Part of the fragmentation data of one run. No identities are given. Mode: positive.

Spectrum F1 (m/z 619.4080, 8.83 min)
mz,intensity
317.1707,11
318.1913,7
321.2306,9
323.1599,6
325.1974,8
335.1923,5
341.1783,100
342.1797,21
343.1902,9
345.1803,7
345.2334,6
359.1873,22
360.1866,5
483.7358,8
617.3903,5

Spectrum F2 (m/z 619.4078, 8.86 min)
mz,intensity
169.0863,6
223.0944,5
250.1310,5
261.1262,8
281.1363,6
285.2278,7
289.1103,9
301.2070,9
302.2025,7
312.1194,7
317.1763,8
319.2135,5
325.1607,6
326.2065,6
340.1893,12
341.1774,100
342.1836,20
343.2011,12
344.2090,6
345.1678,7
345.2332,6
360.2052,9
367.1837,5

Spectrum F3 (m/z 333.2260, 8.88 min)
mz,intensity
95.0801,13
135.0818,8
147.0271,9
154.9828,8
161.0414,13
167.1078,9
170.9953,10
174.9911,12
175.0634,13
175.1464,8
176.0688,11
185.1420,8
187.1173,8
189.0698,17
203.0962,8
217.0986,11
223.1108,10
225.0450,13
227.0573,12
229.2301,8
277.2072,8
313.2571,10
316.2142,9
317.1810,10
331.1207,9
331.2722,14
331.3177,8
333.2268,100

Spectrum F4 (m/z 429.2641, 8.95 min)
mz,intensity
333.2228,9
337.2061,5
389.2417,8
426.2520,6
426.3835,9
427.1742,7
427.2422,14
427.3409,9
429.2630,100

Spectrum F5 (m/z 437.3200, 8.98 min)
mz,intensity
95.0827,7
109.0978,12
123.1168,10
129.9875,8
165.1646,8
167.0382,8
173.1300,6
176.1478,8
179.1404,9
211.1059,8
223.1640,10
245.1923,8
261.2166,8
279.2343,16
317.1791,100
318.1838,22
319.1773,14
335.1881,60
336.1937,16
373.0388,9
375.1621,9
395.2034,9
396.2597,9
397.1967,6
434.3834,12
435.2067,8
435.2843,15
435.3670,6

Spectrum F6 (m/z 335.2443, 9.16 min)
mz,intensity
95.0819,6
108.0885,5
109.1030,13
121.0996,5
131.0873,9
135.0261,6
161.1306,8
163.0586,8
164.1539,8
165.0930,5
171.0792,5
189.1629,8
191.0848,6
195.0859,9
203.0930,6
219.2153,10
223.1432,5
224.1280,32
225.1351,5
287.2716,9
293.1776,7
311.1888,5
317.1939,5
319.2285,8
333.2259,39
333.2780,8
333.3290,8
335.2424,100

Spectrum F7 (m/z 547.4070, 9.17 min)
mz,intensity
150.0412,9
171.1345,8
225.1085,6
225.8698,8
243.9233,7
255.2181,6
293.1819,43
294.1852,13
295.1743,10
311.1903,100
312.1931,41
313.1917,8
329.1994,28
330.2016,16
396.2200,7
449.2595,6
545.3627,17
547.3990,30

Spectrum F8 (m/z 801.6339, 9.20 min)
mz,intensity
293.1782,47
294.1832,11
295.2122,5
311.1904,83
312.1965,14
313.2036,8
329.2004,40
395.2495,5
427.2311,7
428.2456,6
437.2460,5
447.2242,6
471.2710,5
472.2785,4
473.2596,10
473.2916,4
494.2670,4
547.4026,100
547.8802,5
548.4070,56
549.4103,15
550.4092,6
677.4291,6

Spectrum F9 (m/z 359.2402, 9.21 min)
mz,intensity
119.0893,7
157.1032,5
160.9980,7
163.0559,7
175.1487,7
188.0567,7
191.0907,12
195.1133,5
201.0709,9
243.1094,5
245.0623,7
288.1673,7
295.2167,11
297.2519,12
311.1858,5
317.1662,5
331.2540,7
340.2750,5
341.2341,5
342.2020,7
343.2956,7
345.2720,6
349.2427,7
356.2142,8
357.1575,8
357.2218,48
357.2752,11
359.2376,100

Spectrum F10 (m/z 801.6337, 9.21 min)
mz,intensity
293.1790,42
294.1831,11
311.1894,90
312.1920,17
329.2003,33
329.2463,6
330.2047,5
336.2552,5
399.1866,4
430.2577,5
475.2247,5
547.4031,100
548.4071,33
549.4114,15
551.4117,8
798.4973,5

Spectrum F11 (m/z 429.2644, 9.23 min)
mz,intensity
107.0865,3
147.1142,4
179.1431,4
189.0160,10
201.0964,4
255.2156,3
274.1186,3
293.1814,6
301.1363,14
302.1493,4
335.0840,4
367.2458,3
387.1616,3
388.2234,3
389.2067,3
389.2489,4
390.2453,5
391.1995,4
402.9865,4
409.2643,3
410.3199,3
412.2913,7
413.3054,3
427.1780,3
427.2482,20
427.3322,6
427.3823,5
429.2616,100

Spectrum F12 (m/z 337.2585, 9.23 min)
mz,intensity
107.0880,6
109.1013,5
131.0862,5
143.0827,7
149.0445,8
150.0847,6
163.0571,10
163.1508,9
166.0988,6
175.1499,6
176.1277,6
195.0895,14
212.8896,5
224.1283,59
225.0695,6
225.1311,19
232.2139,5
233.1326,8
251.1896,5
268.1758,5
293.1779,9
294.1824,9
305.2136,10
311.1871,20
312.1961,9
335.1786,9
335.2416,77
337.2553,100

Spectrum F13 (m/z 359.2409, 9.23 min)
mz,intensity
105.0691,7
115.0558,8
131.0941,8
142.9859,9
170.9941,8
171.1135,7
175.0557,11
177.0873,6
185.1244,7
189.0730,12
197.1322,7
199.1421,9
215.0875,10
217.1057,8
245.0740,8
286.1756,8
293.1597,7
301.1945,11
312.1885,10
321.2144,8
326.1629,7
340.2719,11
341.2243,9
341.2537,13
343.2934,11
357.0998,6
357.2219,78
359.2384,100

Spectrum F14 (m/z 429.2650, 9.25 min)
mz,intensity
107.0880,6
151.0270,6
158.1655,6
167.0999,9
179.1644,6
186.1362,6
187.1171,6
189.0098,6
200.1386,6
206.1107,6
293.1718,5
297.0941,4
300.2417,4
301.1418,8
315.1194,5
317.1385,5
329.2029,4
385.2496,4
389.2447,7
391.2210,7
391.2623,4
395.3341,5
410.4035,6
426.2287,4
426.2881,5
427.2453,33
427.3145,11
429.2614,100

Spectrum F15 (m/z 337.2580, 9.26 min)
mz,intensity
70.0180,6
95.0916,6
109.0999,8
123.1174,9
139.0068,7
145.1007,6
147.0897,6
149.0440,11
149.1324,10
151.0814,7
152.1090,6
163.0553,14
164.0597,9
171.1179,10
175.1525,10
177.0738,10
195.0889,13
224.1275,56
225.1305,20
287.2646,10
288.2856,6
293.1804,12
294.1798,8
305.2051,14
311.1895,8
333.1427,6
335.2394,64
337.2541,100

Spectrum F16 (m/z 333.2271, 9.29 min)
mz,intensity
121.1021,21
143.0828,10
147.1152,15
149.1366,13
152.1032,12
159.0847,12
163.0562,18
175.0579,17
177.0786,11
180.1043,10
189.0741,17
195.0897,22
196.1104,11
199.1594,11
224.1288,100
235.1496,9
239.2356,9
243.1794,9
244.3055,11
257.2678,11
293.1808,27
311.1897,17
313.2733,12
314.2536,10
315.2805,14
331.1696,11
331.2615,39
333.2225,62

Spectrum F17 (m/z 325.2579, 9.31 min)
mz,intensity
95.0831,5
107.0846,9
109.1013,6
111.0823,6
121.1033,7
123.1152,5
135.1143,6
137.1338,8
145.1017,5
147.1164,5
155.0876,6
159.1207,5
161.1337,5
163.1483,8
175.1172,5
175.1471,5
195.1149,6
199.1517,5
202.1638,7
210.1418,6
211.1434,6
233.2217,12
273.2570,5
275.2773,9
293.2381,5
309.2570,10
323.2388,23
325.2564,100

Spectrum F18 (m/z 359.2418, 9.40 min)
mz,intensity
121.1018,5
122.0999,7
161.0984,6
163.1491,6
174.1015,6
175.0579,9
175.1491,7
179.0869,6
189.0739,5
191.0701,10
199.1492,5
204.1161,7
213.1669,5
217.1048,6
225.1716,6
226.0831,5
232.1265,8
256.1333,7
257.1339,7
257.2250,7
262.1714,7
271.1558,6
311.1765,9
315.2567,5
339.2584,6
357.2234,42
357.2737,13
359.2394,100

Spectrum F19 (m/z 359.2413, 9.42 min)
mz,intensity
107.0879,6
135.1182,8
137.1374,6
149.1255,7
154.9999,8
161.0404,6
185.0524,9
189.0744,15
203.0825,6
204.0895,9
215.0953,6
225.1666,7
227.1688,9
229.1102,6
239.0526,9
243.1101,6
245.0925,10
265.2585,8
282.1257,9
285.1676,6
286.1793,8
339.2642,6
341.2333,6
341.2903,9
357.2229,34
357.2713,27
357.3182,15
359.2388,100

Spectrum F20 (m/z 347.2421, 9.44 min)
mz,intensity
109.0999,9
135.0769,6
135.1183,8
137.0403,11
145.1026,7
147.1177,9
151.1149,6
158.1054,9
162.0450,9
163.1523,10
175.0554,9
177.0726,9
184.9469,6
189.0738,19
190.0814,13
194.1324,6
200.0682,7
231.1190,13
231.2167,10
239.2371,6
243.1173,6
245.1438,10
249.1411,6
259.1489,7
329.1700,7
345.2229,13
345.2840,9
347.2380,100

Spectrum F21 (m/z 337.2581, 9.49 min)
mz,intensity
95.0845,10
97.1023,10
107.0837,10
109.1033,10
110.0825,7
115.0245,7
123.1149,17
133.0688,9
133.1001,10
135.1170,13
149.1344,11
154.9999,10
162.0533,12
165.0545,7
173.1331,7
175.1503,9
201.1611,8
205.1957,7
219.0797,7
222.1074,7
230.1218,7
253.1057,7
287.2720,8
311.1956,10
321.2587,7
335.1873,7
335.2395,39
337.2553,100

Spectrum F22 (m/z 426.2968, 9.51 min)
mz,intensity
109.0966,13
119.0833,18
127.1124,21
148.0985,21
213.1321,16
301.1839,20
317.1995,14
321.1607,19
325.2523,12
327.2670,15
383.2339,58
384.2403,26
385.2455,60
386.2640,13
403.2592,23
409.2801,13
423.2874,18
423.3804,13
424.2421,17
424.2916,14
424.3912,41
426.2944,100

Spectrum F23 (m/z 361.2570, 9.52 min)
mz,intensity
105.0682,12
107.0871,9
135.1187,10
145.1029,9
161.0421,11
164.9965,8
165.0326,12
176.0552,8
189.0714,33
191.0823,10
200.0624,10
203.0865,8
205.1024,8
208.9410,8
215.0863,12
217.1062,9
219.1132,8
243.1143,13
244.1219,8
249.0436,9
261.1578,10
299.1866,10
319.1986,10
337.2081,15
338.2076,9
341.2298,8
359.2392,61
361.2550,100

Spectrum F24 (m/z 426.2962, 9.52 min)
mz,intensity
114.0552,41
123.0642,42
133.1011,31
143.0862,33
149.1313,45
165.0928,40
183.1202,41
231.1214,37
241.0994,36
301.1403,42
319.1997,91
327.2310,34
328.2562,50
382.2220,29
383.2342,100
384.2493,66
385.2480,39
403.2605,27
407.2902,50
408.2914,42
409.2583,64
423.2215,33
423.3858,69
424.2842,41
424.3954,88

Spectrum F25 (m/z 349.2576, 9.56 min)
mz,intensity
93.0700,13
109.1008,13
119.0857,11
123.1181,10
133.0986,15
135.1172,20
137.1340,10
149.0436,11
161.0418,19
161.1380,11
163.0565,14
175.0578,11
177.1683,10
187.1551,11
189.0744,25
190.0799,15
203.0877,10
203.1803,21
217.1047,22
243.2075,10
273.1622,11
287.1838,10
297.2526,10
299.2757,10
329.2260,11
347.2391,91
347.2896,13
349.2546,100

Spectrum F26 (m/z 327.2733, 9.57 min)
mz,intensity
93.0727,8
105.0358,8
109.1039,8
137.1315,6
157.1029,8
163.1473,11
171.1137,9
189.1393,8
190.1490,8
191.1870,9
201.1269,7
202.1389,6
220.2413,8
227.1493,8
237.1163,13
275.2674,16
285.2798,12
309.2565,18
311.2239,9
325.2076,6
325.2564,59
327.2711,100

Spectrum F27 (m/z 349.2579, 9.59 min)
mz,intensity
105.0694,12
109.1033,13
121.1011,17
133.1003,10
137.1335,10
144.0941,11
145.0965,10
149.1292,10
161.0382,17
161.1308,10
163.0567,18
175.0564,15
175.1501,10
176.0644,11
177.0790,12
189.0765,18
198.1070,10
203.0865,17
203.1881,9
217.1959,11
229.1879,9
245.2305,10
287.1863,10
299.2712,13
300.2761,9
333.2550,10
347.2420,82
349.2564,100

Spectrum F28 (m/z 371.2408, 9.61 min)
mz,intensity
93.0586,7
105.0685,10
119.0970,7
123.1153,9
142.0814,7
146.1136,7
171.0800,7
175.0548,7
175.1516,11
183.1179,7
187.0574,9
187.1118,7
188.1084,5
191.0863,6
214.0778,6
231.1181,5
236.1559,7
243.1215,6
245.1520,10
270.1696,7
335.2758,9
343.1450,7
351.2667,8
353.3026,9
369.1823,9
369.2206,31
369.2934,38
371.2390,100

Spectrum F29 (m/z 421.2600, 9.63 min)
mz,intensity
125.0580,4
135.0446,2
153.0546,10
161.0953,2
171.0626,4
171.1370,6
172.1379,2
193.0505,1
197.0892,2
211.1492,1
236.1190,2
281.1879,2
299.2670,1
309.1341,4
316.2755,2
337.2079,3
338.2091,2
361.2363,2
381.2209,7
381.2730,2
382.2238,4
383.2399,5
388.3147,1
419.2022,2
419.2555,3
419.2864,2
419.3470,2
421.2561,100

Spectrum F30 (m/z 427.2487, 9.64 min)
mz,intensity
109.1020,4
383.2361,8
385.2569,9
408.3257,5
424.3958,5
425.2867,100
425.3985,6
427.2461,9

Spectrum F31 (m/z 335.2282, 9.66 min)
mz,intensity
121.1021,23
149.1364,19
154.1297,23
161.1328,33
189.1633,19
191.1815,24
203.1808,18
226.1539,23
239.0558,24
287.2715,29
314.2841,24
332.2955,15
333.1685,51
333.2848,40
333.3314,20
335.2306,100

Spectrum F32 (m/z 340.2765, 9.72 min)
mz,intensity
89.9330,18
95.0850,28
119.0535,19
121.1011,22
123.1152,15
137.1291,26
145.0997,12
149.1288,31
153.0527,15
171.0758,14
181.0963,12
205.1941,23
211.1595,23
243.1686,15
269.1921,12
289.2824,20
305.2784,17
325.2498,18
338.2594,42
340.2770,100

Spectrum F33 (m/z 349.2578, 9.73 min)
mz,intensity
95.0901,7
109.0999,10
119.0848,8
121.1010,7
123.1165,8
129.0679,9
147.1152,12
153.0724,8
161.0430,11
161.1324,14
162.0509,7
163.0588,9
164.0606,7
175.0565,12
175.1474,13
177.0719,12
187.1487,7
189.0717,11
190.0796,8
203.1763,15
219.2067,7
231.2042,8
241.1947,8
299.2802,11
301.2881,8
347.2395,46
347.3535,19
349.2555,100

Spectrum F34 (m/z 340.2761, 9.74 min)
mz,intensity
109.0988,17
123.1126,38
125.0582,38
126.0587,24
137.1281,22
153.0535,37
163.1471,15
172.9816,28
175.0700,22
193.1952,19
196.1301,21
207.9853,23
209.1223,15
230.2006,26
233.2231,23
248.1129,23
289.0833,22
289.2901,23
290.2883,16
337.2536,26
338.2561,70
338.3020,19
338.3299,31
340.2797,100

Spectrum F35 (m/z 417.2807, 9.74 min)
mz,intensity
125.0570,27
128.0652,29
135.0461,58
153.0525,28
163.1568,30
171.0639,100
179.1778,30
183.0749,29
227.1276,93
228.1255,31
265.1492,39
270.1042,29
280.1187,30
291.1694,22
309.1240,23
373.2485,59
375.2683,45
376.2722,33
381.2770,28
381.3200,50
391.2560,45
392.2676,39
397.3772,30
399.4375,29
402.2924,39
414.3215,25
415.2709,33
417.2754,76

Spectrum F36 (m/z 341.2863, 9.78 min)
mz,intensity
65.9243,5
109.1001,6
121.1072,5
145.1057,9
149.1316,5
153.0540,8
156.0866,6
163.1499,5
165.1631,9
171.1167,4
172.0831,6
191.1788,5
193.2028,5
201.1658,8
206.2033,5
213.1618,5
289.2881,16
297.2593,9
321.2752,4
323.2803,5
325.2457,4
339.2716,100
341.2863,20

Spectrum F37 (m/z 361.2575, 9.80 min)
mz,intensity
109.1027,19
119.0867,10
121.1005,13
129.0710,10
145.1018,20
147.1164,11
149.0402,17
161.0416,20
163.0588,9
163.1474,9
175.0556,27
177.0728,14
177.1606,13
189.0720,25
203.0887,12
203.1821,13
204.0877,10
205.1128,10
229.1012,12
231.1176,10
233.1301,10
303.1516,9
311.2747,10
312.2812,9
313.2895,12
359.2398,44
359.2888,10
361.2544,100

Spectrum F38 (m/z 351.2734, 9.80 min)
mz,intensity
95.0859,5
105.0689,4
109.1006,9
119.0871,5
123.1179,8
137.1316,8
147.1130,8
149.0403,7
149.1328,7
163.0562,17
163.1478,5
171.1191,7
196.1204,4
205.1957,5
232.2138,4
233.1179,4
245.2290,7
247.1424,4
263.1723,4
285.2170,4
299.2712,7
302.2899,9
303.3018,4
313.2921,5
331.3061,8
333.2520,8
349.2553,84
351.2730,100

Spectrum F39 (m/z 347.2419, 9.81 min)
mz,intensity
107.0861,17
109.0999,14
131.0862,16
133.1035,22
149.0446,12
149.1311,14
162.0481,13
163.0552,16
175.0576,16
177.0750,20
189.0745,66
197.1872,15
205.1085,10
261.1617,19
322.2172,15
325.2008,13
327.2644,31
345.2747,30
347.2419,100

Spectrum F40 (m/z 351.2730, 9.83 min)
mz,intensity
97.1006,4
109.1117,5
119.0864,5
121.1012,9
123.1159,8
135.1146,6
145.1026,6
147.1170,7
151.1518,3
161.1334,7
163.0598,5
163.1493,5
165.1663,6
175.1449,4
177.0751,5
177.1577,5
187.1463,4
189.0744,4
191.1797,5
197.1250,4
203.1798,4
245.2200,5
293.1281,5
297.2557,4
301.2968,6
349.1858,6
349.2553,56
351.2698,100

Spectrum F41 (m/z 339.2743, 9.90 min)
mz,intensity
95.0835,11
98.1057,5
105.0707,9
107.0845,8
109.1021,12
111.1179,11
121.1034,6
123.1192,12
133.1005,4
135.1171,10
146.1055,4
147.0806,4
149.1332,19
151.1481,4
161.0965,4
163.1500,6
171.1171,6
177.1642,8
179.1786,4
184.1190,4
188.0078,5
219.2093,5
233.2246,6
239.1773,5
289.3011,4
319.2978,4
337.2552,30
339.2733,100

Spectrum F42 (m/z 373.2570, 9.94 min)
mz,intensity
99.0240,6
105.0706,9
118.9344,6
123.1162,7
143.0889,6
145.1018,8
159.1191,9
161.0413,8
163.0597,8
163.1476,8
173.1336,8
175.0599,10
177.1687,6
189.0736,6
203.0930,12
215.1787,8
217.1036,11
229.1103,10
231.1206,19
245.1366,10
259.1643,6
353.2871,7
355.2988,13
356.3066,9
358.3220,7
371.2419,48
371.2970,6
373.2544,100

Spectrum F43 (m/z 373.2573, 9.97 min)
mz,intensity
109.1040,8
146.1088,8
147.1154,24
161.0415,16
163.0571,12
165.0728,8
170.1164,10
171.1191,12
175.0571,17
175.1529,10
177.1658,15
189.0716,10
202.0850,10
215.1447,12
217.1062,25
229.1918,8
231.1140,8
245.1277,9
247.2429,10
273.1679,11
285.2314,10
286.1760,10
313.1971,9
353.2829,10
370.3040,10
371.2386,60
371.3490,13
373.2548,100

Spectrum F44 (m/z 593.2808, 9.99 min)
mz,intensity
84.9844,7
171.1221,6
216.1334,5
218.1596,6
265.1245,4
267.1231,6
295.1918,6
315.1558,6
340.1188,4
376.2720,5
447.2248,8
459.2222,6
460.2328,5
473.2336,4
505.2288,14
506.2414,7
519.2360,8
530.3462,5
532.2427,6
533.2552,33
533.4059,5
534.2579,16
535.2631,7
536.2782,5
554.2802,5
590.3672,22
591.3607,13
593.2776,100

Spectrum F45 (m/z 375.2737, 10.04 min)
mz,intensity
121.1013,7
123.1123,4
157.1041,9
161.1330,5
165.0723,5
176.0567,4
181.0726,7
188.0626,5
190.0765,5
194.1100,5
203.0858,11
217.1047,7
219.1184,5
234.1335,5
245.1330,7
257.2341,4
265.1551,6
311.1112,5
314.1988,5
317.0324,5
325.2863,6
331.2115,5
355.2941,4
359.2767,4
361.7550,5
373.2553,63
373.3141,7
375.2705,100

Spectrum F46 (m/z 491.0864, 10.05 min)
mz,intensity
118.1208,8
121.0278,7
149.0230,100
150.0268,15
151.0280,6
172.9523,7
174.9469,8
191.1744,5
205.0902,6
254.1286,9
299.1221,8
322.2067,6
359.6586,10
395.2240,6
417.0232,25
418.0248,10
419.0222,22
420.0271,8
447.2526,5
448.2756,9
489.0832,30
489.1886,6
489.2328,10
489.2964,14
489.4115,17
491.0824,24

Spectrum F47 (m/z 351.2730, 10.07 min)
mz,intensity
97.1023,4
107.0853,4
109.0993,8
110.1054,3
123.1187,5
135.1239,2
147.1183,4
149.0398,2
155.0865,5
161.1315,4
162.0499,5
163.0589,3
174.1629,3
175.1433,3
177.1668,3
185.1292,2
189.1634,2
191.0851,3
191.1810,4
205.1022,2
217.1982,3
219.2115,2
231.2108,5
301.2820,8
349.1587,3
349.1932,3
349.2534,32
351.2697,100

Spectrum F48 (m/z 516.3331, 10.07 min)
mz,intensity
109.1013,23
110.1012,8
115.0211,8
133.0372,7
152.1532,7
159.1183,6
171.0797,8
175.1107,14
202.1163,10
220.1328,9
221.1066,8
221.1320,6
239.2366,39
240.2391,15
248.1265,22
253.0949,6
257.2470,43
258.2508,18
259.2547,7
275.2574,11
295.1295,8
301.2178,11
302.2260,6
304.1489,7
456.3056,6
513.3499,7
514.2648,9
516.3287,100

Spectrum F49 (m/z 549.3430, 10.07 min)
mz,intensity
133.0995,8
148.1264,7
201.1638,9
205.0878,6
207.0653,5
214.1360,8
225.0785,15
257.2483,12
259.1418,6
265.0629,11
295.1952,12
329.2262,9
332.2224,8
361.2672,8
377.2031,6
413.3473,7
437.2198,9
489.3146,12
509.2926,5
528.4959,6
531.3577,6
532.3849,5
546.3721,11
546.4658,5
547.2687,12
547.3863,11
547.4359,6
549.3372,100

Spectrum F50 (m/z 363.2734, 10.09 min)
mz,intensity
135.1161,4
145.0996,5
147.1158,5
149.0399,4
159.1174,4
161.0418,5
161.1330,4
163.0565,6
163.1444,4
174.0501,4
175.0569,4
175.1483,5
177.1674,8
189.0735,11
189.1673,7
191.0908,4
201.1574,4
203.0881,6
203.1809,4
217.0996,4
229.1031,6
229.1876,4
231.1222,5
243.2101,4
343.2597,5
347.2653,5
361.2543,68
363.2692,100

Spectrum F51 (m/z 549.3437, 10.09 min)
mz,intensity
156.0887,6
197.1308,7
207.0632,8
218.1220,6
223.0910,6
223.1400,9
225.0732,10
261.1450,7
265.1357,6
276.1632,7
294.1758,7
295.1963,11
313.2007,9
331.2044,9
377.1906,8
413.9509,7
435.2816,6
438.2041,8
483.4991,7
489.3145,16
535.3689,7
546.3612,12
546.4769,8
547.1716,6
547.2504,10
547.2905,11
547.3646,16
549.3389,100

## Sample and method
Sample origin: Cyanobacteria
MS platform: maXis
Preparation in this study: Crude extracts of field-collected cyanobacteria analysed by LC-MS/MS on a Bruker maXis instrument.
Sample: material: field-collected marine cyanobacteria crude extract; method: maXis LC-MS/MS
Project: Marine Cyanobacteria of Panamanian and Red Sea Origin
